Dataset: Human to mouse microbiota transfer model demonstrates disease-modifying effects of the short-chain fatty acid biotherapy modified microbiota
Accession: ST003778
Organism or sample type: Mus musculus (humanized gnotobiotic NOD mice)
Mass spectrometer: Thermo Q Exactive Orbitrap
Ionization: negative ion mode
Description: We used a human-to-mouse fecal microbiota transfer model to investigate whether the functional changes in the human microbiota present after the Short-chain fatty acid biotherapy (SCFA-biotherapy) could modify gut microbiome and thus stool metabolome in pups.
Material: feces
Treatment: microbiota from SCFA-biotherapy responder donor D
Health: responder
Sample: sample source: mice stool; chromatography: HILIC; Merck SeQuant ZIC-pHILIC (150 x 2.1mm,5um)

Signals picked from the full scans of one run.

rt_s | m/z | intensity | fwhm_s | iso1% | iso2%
595 | 181.0175 | 6.3e5 | 16 | - | -
595 | 355.1980 | 4.7e5 | 44 | - | -
595 | 408.1773 | 4.3e5 | 44 | - | -
595 | 248.0552 | 4.2e5 | 15 | - | -
596 | 174.0986 | 2.0e6 | 15 | - | -
596 | 198.0406 | 5.8e5 | 22 | - | -
596 | 249.0071 | 5.2e5 | 17 | - | -
596 | 298.0924 | 4.8e5 | 68 | - | -
596 | 284.0539 | 4.8e5 | 20 | - | -
596 | 186.9705 | 4.4e5 | 39 | - | -
597 | 165.0226 | 2.7e6 | 33 | - | -
597 | 240.0876 | 2.3e6 | 62 | - | -
597 | 214.0448 | 1.3e6 | 18 | - | -
597 | 227.0672 | 1.0e6 | 32 | - | -
597 | 287.1498 | 3.9e5 | 70 | - | -
598 | 327.0720 | 1.4e6 | 15 | - | -
598 | 129.0191 | 7.7e5 | 43 | - | -
598 | 303.1571 | 7.5e5 | 12 | - | -
598 | 261.1341 | 6.3e5 | 22 | - | -
598 | 321.1086 | 4.7e5 | 32 | - | -
598 | 204.0643 | 4.3e5 | 12 | - | -
598 | 164.0859 | 4.3e5 | 6 | - | -
598 | 299.1366 | 4.1e5 | 19 | - | -
598 | 362.1169 | 4.1e5 | 26 | - | -
598 | 258.1095 | 3.7e5 | 31 | - | -
598 | 324.1204 | 3.6e5 | 13 | - | -
598 | 177.0768 | 3.5e5 | 28 | - | -
598 | 260.0770 | 3.5e5 | 55 | - | -
598 | 237.0876 | 3.4e5 | 31 | - | -
599 | 146.0457 | 1.2e6 | 32 | - | -
599 | 530.1277 | 1.0e6 | 11 | - | -
599 | 137.0242 | 3.6e5 | 24 | - | -
599 | 412.1238 | 3.5e5 | 21 | - | -
599 | 192.0666 | 3.5e5 | 25 | - | -
600 | 147.0297 | 1.3e6 | 19 | - | -
600 | 259.1183 | 1.0e6 | 20 | - | -
600 | 275.1020 | 7.9e5 | 17 | - | -
600 | 123.0450 | 7.6e5 | 15 | - | -
600 | 204.9810 | 5.3e5 | 14 | - | -
600 | 412.0545 | 5.2e5 | 7 | - | -
600 | 114.0195 | 4.3e5 | 16 | - | -
600 | 87.0449 | 3.8e5 | 50 | - | -
600 | 196.9925 | 3.8e5 | 19 | - | -
600 | 94.0296 | 3.4e5 | 22 | - | -
601 | 198.0771 | 1.9e6 | 21 | - | -
601 | 173.0816 | 1.5e6 | 50 | - | -
601 | 447.1433 | 8.1e5 | 14 | - | -
601 | 357.2502 | 4.5e5 | 11 | - | -
601 | 185.1055 | 3.9e5 | 10 | - | -
601 | 240.0536 | 3.7e5 | 9 | - | -
601 | 358.1132 | 3.6e5 | 10 | - | -
601 | 465.1504 | 3.5e5 | 32 | - | -
602 | 248.1136 | 8.9e5 | 25 | - | -
602 | 171.0298 | 4.3e5 | 26 | - | -
602 | 453.1010 | 4.1e5 | 5 | - | -
602 | 87.0085 | 3.9e5 | 13 | - | -
602 | 261.0984 | 3.6e5 | 17 | - | -
602 | 326.1237 | 3.4e5 | 44 | - | -
603 | 272.0771 | 3.3e6 | 67 | - | -
603 | 167.0347 | 1.4e6 | 15 | - | -
603 | 215.1035 | 6.1e5 | 28 | - | -
603 | 263.0227 | 4.9e5 | 15 | - | -
603 | 223.0391 | 4.9e5 | 13 | - | -
603 | 96.9696 | 4.1e5 | 67 | - | -
603 | 247.0279 | 3.7e5 | 12 | - | -
603 | 270.0614 | 5.9e5 | 27 | - | -
603 | 113.0355 | 5.3e5 | 54 | - | -
603 | 493.0985 | 4.1e5 | 30 | - | -
603 | 239.1034 | 3.6e5 | 41 | - | -
604 | 201.1131 | 3.1e6 | 19 | 14 | -
604 | 265.1190 | 3.0e6 | 12 | 14 | -
604 | 193.0504 | 2.6e6 | 18 | 22 | -
604 | 275.0768 | 7.8e5 | 66 | - | -
604 | 100.0528 | 7.7e5 | 16 | - | -
604 | 327.1174 | 6.5e5 | 16 | - | -
604 | 365.1527 | 4.8e5 | 34 | - | -
604 | 237.1241 | 3.7e5 | 28 | - | -
604 | 401.1588 | 3.6e5 | 7 | - | -
604 | 344.1820 | 3.6e5 | 14 | - | -
604 | 324.0812 | 3.4e5 | 22 | - | -
605 | 174.0406 | 1.9e6 | 19 | - | -
605 | 228.9785 | 1.9e6 | 17 | - | -
605 | 122.0659 | 1.0e6 | 14 | - | -
605 | 193.0723 | 7.6e5 | 24 | - | -
605 | 194.0457 | 5.6e5 | 28 | - | -
605 | 370.1135 | 4.6e5 | 23 | - | -
605 | 399.1423 | 4.6e5 | 40 | - | -
605 | 325.1401 | 4.5e5 | 106 | - | -
605 | 215.0662 | 3.6e5 | 45 | - | -
605 | 412.1720 | 3.6e5 | 13 | - | -
606 | 388.1105 | 1.1e6 | 17 | - | -
606 | 222.0995 | 6.2e5 | 18 | - | -
606 | 496.1203 | 5.0e5 | 19 | - | -
606 | 394.1347 | 5.0e5 | 15 | - | -
606 | 399.1875 | 4.7e5 | 24 | - | -
606 | 451.1914 | 4.2e5 | 11 | - | -
606 | 228.0511 | 3.7e5 | 16 | - | -
607 | 149.0717 | 1.1e6 | 21 | - | -
607 | 343.1502 | 7.5e5 | 13 | - | -
607 | 206.9807 | 7.1e5 | 10 | - | -
607 | 305.1604 | 5.2e5 | 143 | - | -
607 | 328.1024 | 4.1e5 | 17 | - | -
607 | 346.1146 | 3.7e5 | 7 | - | -
608 | 323.0772 | 1.6e6 | 29 | - | -
608 | 410.0755 | 1.3e6 | 14 | - | -
608 | 101.0242 | 9.8e5 | 78 | - | -
608 | 207.0169 | 7.3e5 | 16 | - | -
608 | 659.7637 | 4.7e5 | 11 | - | -
608 | 440.1761 | 4.4e5 | 5 | - | -
608 | 348.0886 | 4.3e5 | 34 | - | -
608 | 243.0981 | 4.1e5 | 16 | - | -
608 | 659.3316 | 3.8e5 | 23 | - | -
608 | 390.1302 | 3.6e5 | 7 | - | -
608 | 334.1139 | 3.6e5 | 25 | - | -
609 | 173.5397 | 1.6e6 | 21 | - | -
609 | 201.0515 | 1.4e6 | 17 | - | -
609 | 273.0810 | 3.8e5 | 15 | - | -
609 | 535.1566 | 3.6e5 | 6 | - | -
610 | 157.0129 | 2.8e6 | 14 | - | -
610 | 230.1142 | 6.2e5 | 53 | - | -
610 | 460.1929 | 5.5e5 | 15 | - | -
610 | 171.0410 | 3.6e5 | 16 | - | -
611 | 495.1183 | 2.0e6 | 20 | - | -
611 | 280.0840 | 6.0e5 | 36 | - | -
611 | 197.0054 | 5.2e5 | 12 | - | -
611 | 368.0981 | 4.8e5 | 19 | - | -
611 | 326.1246 | 4.5e5 | 16 | - | -
611 | 347.1241 | 4.1e5 | 29 | - | -
611 | 335.1241 | 4.0e5 | 15 | - | -
612 | 257.1139 | 6.7e5 | 29 | - | -
612 | 305.1165 | 6.2e5 | 11 | - | -
612 | 343.1152 | 5.8e5 | 17 | - | -
612 | 136.0284 | 3.8e5 | 13 | - | -
612 | 273.0966 | 3.6e5 | 5 | - | -
613 | 292.1040 | 9.7e5 | 26 | - | -
613 | 378.1297 | 7.3e5 | 15 | - | -
613 | 360.0914 | 4.3e5 | 16 | - | -
613 | 273.1339 | 3.7e5 | 39 | - | -
613 | 219.0133 | 3.7e5 | 11 | - | -
613 | 563.1394 | 1.6e6 | 33 | - | -
613 | 158.0457 | 1.3e6 | 35 | - | -
613 | 270.0735 | 9.4e5 | 14 | - | -
613 | 262.0933 | 7.4e5 | 28 | - | -
613 | 267.0177 | 5.4e5 | 44 | - | -
613 | 279.0963 | 5.1e5 | 20 | - | -
613 | 509.1973 | 3.8e5 | 7 | - | -
614 | 235.0820 | 2.5e6 | 54 | - | -
614 | 248.0658 | 1.4e6 | 14 | - | -
614 | 539.1396 | 1.2e6 | 17 | - | -
614 | 345.1297 | 4.9e5 | 29 | - | -
614 | 219.0506 | 3.9e5 | 13 | - | -
615 | 282.1211 | 1.3e6 | 12 | - | -
615 | 273.0379 | 1.0e6 | 18 | - | -
615 | 141.0191 | 9.3e5 | 19 | - | -
615 | 384.0762 | 8.5e5 | 16 | - | -
615 | 112.0515 | 7.6e5 | 16 | - | -
615 | 385.0920 | 7.2e5 | 22 | - | -
615 | 286.1050 | 5.6e5 | 11 | - | -
615 | 303.1198 | 4.9e5 | 27 | - | -
615 | 282.0971 | 4.8e5 | 16 | - | -
615 | 310.0649 | 4.1e5 | 14 | - | -
615 | 443.1760 | 3.6e5 | 11 | - | -
616 | 438.1615 | 8.9e5 | 18 | - | -
616 | 149.0815 | 4.0e5 | 20 | - | -
616 | 346.1131 | 3.8e5 | 6 | - | -
616 | 237.0409 | 3.6e5 | 5 | - | -
617 | 228.0986 | 2.5e6 | 21 | - | -
617 | 227.0864 | 2.2e6 | 15 | - | -
617 | 181.0503 | 1.7e6 | 17 | - | -
617 | 339.1169 | 4.3e5 | 21 | - | -
618 | 249.0613 | 3.1e6 | 19 | - | -
618 | 196.0725 | 2.6e6 | 22 | - | -
618 | 220.0724 | 1.8e6 | 24 | - | -
618 | 237.0980 | 1.3e6 | 27 | - | -
618 | 429.1612 | 7.0e5 | 13 | - | -
618 | 431.1768 | 4.8e5 | 18 | - | -
618 | 350.1349 | 4.5e5 | 25 | - | -
618 | 213.0321 | 4.1e5 | 11 | - | -
618 | 452.1414 | 4.0e5 | 13 | - | -
618 | 393.1521 | 4.0e5 | 7 | - | -
618 | 453.1720 | 3.8e5 | 13 | - | -
618 | 187.0612 | 3.7e5 | 7 | - | -
618 | 283.1187 | 3.6e5 | 8 | - | -
619 | 154.0143 | 7.6e5 | 14 | - | -
619 | 329.1349 | 5.4e5 | 58 | - | -
619 | 93.0453 | 4.7e5 | 20 | - | -
619 | 217.0819 | 4.3e5 | 24 | - | -
619 | 100.0402 | 4.2e5 | 14 | - | -
620 | 259.0818 | 3.2e6 | 31 | - | -
620 | 91.0398 | 3.0e6 | 5 | - | -
620 | 172.0245 | 1.5e6 | 10 | - | -
620 | 151.0399 | 1.4e6 | 15 | - | -
620 | 396.1288 | 8.5e5 | 22 | - | -
620 | 288.0553 | 6.1e5 | 23 | - | -
620 | 155.0824 | 4.7e5 | 12 | - | -
620 | 480.1705 | 4.3e5 | 15 | - | -
620 | 190.0507 | 4.1e5 | 18 | - | -
620 | 211.0613 | 4.1e5 | 25 | - | -
620 | 159.0660 | 4.0e5 | 39 | - | -
621 | 127.0399 | 1.4e6 | 41 | - | -
